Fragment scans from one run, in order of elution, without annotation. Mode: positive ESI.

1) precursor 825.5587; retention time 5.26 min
89.0295(1%)
133.0634(1%)
135.0913(1%)
184.0541(8%)
227.1113(1%)
245.1238(1%)
313.2639(1%)
483.3645(1%)
497.2861(1%)
822.4693(1%)
823.4495(1%)
823.5031(1%)
823.5319(1%)
825.5586(100%)

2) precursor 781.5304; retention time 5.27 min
184.0546(1%)
321.2319(1%)
481.2904(1%)
483.3050(1%)
779.4486(1%)
781.5317(100%)

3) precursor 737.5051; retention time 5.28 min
184.0541(1%)
735.4770(1%)
737.5046(100%)

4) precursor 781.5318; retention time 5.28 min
184.0538(1%)
481.2902(1%)
483.3050(2%)
484.3092(1%)
779.4518(1%)
781.5320(100%)

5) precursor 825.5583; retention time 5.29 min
184.0541(6%)
227.1120(2%)
228.1158(1%)
245.1241(3%)
313.2636(3%)
314.2668(1%)
465.2923(1%)
483.3013(1%)
483.3610(3%)
484.3709(1%)
529.3027(1%)
822.5095(1%)
822.5577(1%)
823.4568(1%)
823.5181(1%)
823.5972(1%)
825.5582(100%)

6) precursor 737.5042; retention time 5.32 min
133.0613(1%)
184.0537(2%)
735.4143(1%)
735.4734(1%)
737.5045(100%)

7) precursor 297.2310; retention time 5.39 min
67.0215(8%)
69.0363(16%)
79.0229(16%)
81.0386(24%)
82.0423(7%)
83.0180(9%)
83.0540(22%)
91.0249(10%)
93.0405(40%)
95.0566(35%)
96.0617(6%)
97.0355(13%)
97.0731(9%)
105.0410(14%)
107.0583(33%)
109.0734(29%)
111.0536(11%)
121.0749(15%)
122.0804(6%)
131.0612(17%)
135.0924(42%)
136.0952(7%)
141.1035(6%)
145.0788(17%)
151.1243(7%)
153.1060(39%)
159.0945(6%)
163.1267(7%)
169.1383(39%)
183.1189(100%)
184.1268(7%)
197.1086(7%)
251.2222(13%)
253.1801(7%)
279.2207(6%)
297.2311(10%)

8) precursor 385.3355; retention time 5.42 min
60.0099(5%)
81.0385(10%)
83.0538(13%)
84.0134(4%)
85.0095(4%)
93.0405(5%)
95.0569(13%)
96.0527(8%)
97.0356(13%)
97.0723(13%)
101.0430(7%)
103.0217(9%)
107.0585(6%)
109.0733(16%)
111.0898(7%)
121.0755(8%)
123.0918(10%)
130.0254(5%)
135.0924(6%)
149.1098(11%)
163.1265(4%)
268.2870(100%)
269.2903(17%)
282.3040(8%)
292.2881(32%)
293.2837(10%)
310.3001(77%)
311.3002(27%)
325.3028(5%)
385.3357(26%)

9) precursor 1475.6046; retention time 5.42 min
155.0489(2%)
156.0518(1%)
241.0931(1%)
281.0889(1%)
367.1327(1%)
443.1465(1%)
529.1876(1%)
539.2103(1%)
615.2306(1%)
625.2482(1%)
701.2514(1%)
711.2916(2%)
787.3010(3%)
788.3034(1%)
797.3194(2%)
798.3250(1%)
873.3442(2%)
874.3436(1%)
875.3423(1%)
883.3690(2%)
959.3842(2%)
960.3836(1%)
969.4009(2%)
970.4022(1%)
1045.4136(1%)
1046.4164(1%)
1055.4373(1%)
1131.4537(1%)
1132.4603(1%)
1217.4822(1%)
1243.5193(1%)
1303.5430(1%)
1329.5389(1%)
1330.5470(1%)
1415.5830(1%)
1475.6033(100%)

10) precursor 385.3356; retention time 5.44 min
60.0109(4%)
69.0364(4%)
81.0392(5%)
83.0542(10%)
85.0095(4%)
93.0405(5%)
95.0563(11%)
96.0521(5%)
97.0362(13%)
97.0719(10%)
103.0218(7%)
107.0577(5%)
109.0736(9%)
111.0896(6%)
121.0751(5%)
123.0916(6%)
130.0249(5%)
135.0927(6%)
149.1094(12%)
268.2869(100%)
269.2910(20%)
282.3029(8%)
292.2884(30%)
293.2788(7%)
310.2998(61%)
311.2987(24%)
385.3354(19%)

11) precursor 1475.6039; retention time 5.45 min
155.0482(4%)
241.0928(1%)
327.1337(1%)
367.1288(1%)
385.3342(1%)
453.1694(2%)
539.2122(1%)
540.2098(1%)
615.2314(1%)
625.2422(2%)
626.2531(1%)
701.2675(1%)
702.2546(1%)
711.2906(2%)
712.3000(1%)
787.3068(2%)
797.3276(1%)
798.3470(1%)
873.3412(2%)
874.3471(1%)
883.3626(2%)
884.3620(1%)
899.3768(1%)
959.3810(2%)
960.3781(1%)
969.3990(2%)
1045.4181(2%)
1055.4426(2%)
1131.4481(1%)
1157.4697(1%)
1217.5002(1%)
1243.4990(1%)
1244.5131(1%)
1303.5326(1%)
1329.5333(1%)
1475.6029(100%)

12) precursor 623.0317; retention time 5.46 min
207.1577(5%)
269.9243(4%)
289.9312(5%)
290.9152(4%)
331.9445(10%)
351.9515(7%)
353.9454(5%)
373.9589(4%)
393.9630(20%)
413.9704(12%)
415.9675(13%)
455.9862(16%)
457.9771(5%)
475.9890(22%)
477.9849(36%)
540.0038(94%)
541.0057(11%)
558.0163(32%)
623.0323(100%)

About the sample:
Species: Trachymyrmex septentrionalis and its fungal garden
Instrument: impact HD
Study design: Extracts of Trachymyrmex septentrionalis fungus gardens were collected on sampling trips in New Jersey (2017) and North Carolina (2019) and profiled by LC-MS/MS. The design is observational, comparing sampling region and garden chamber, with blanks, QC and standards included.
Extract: dichloromethane:methanol 2:1
Latitude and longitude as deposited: 39.71 N, 74.66 W
Chamber: bottom
Material: fungus garden
Project: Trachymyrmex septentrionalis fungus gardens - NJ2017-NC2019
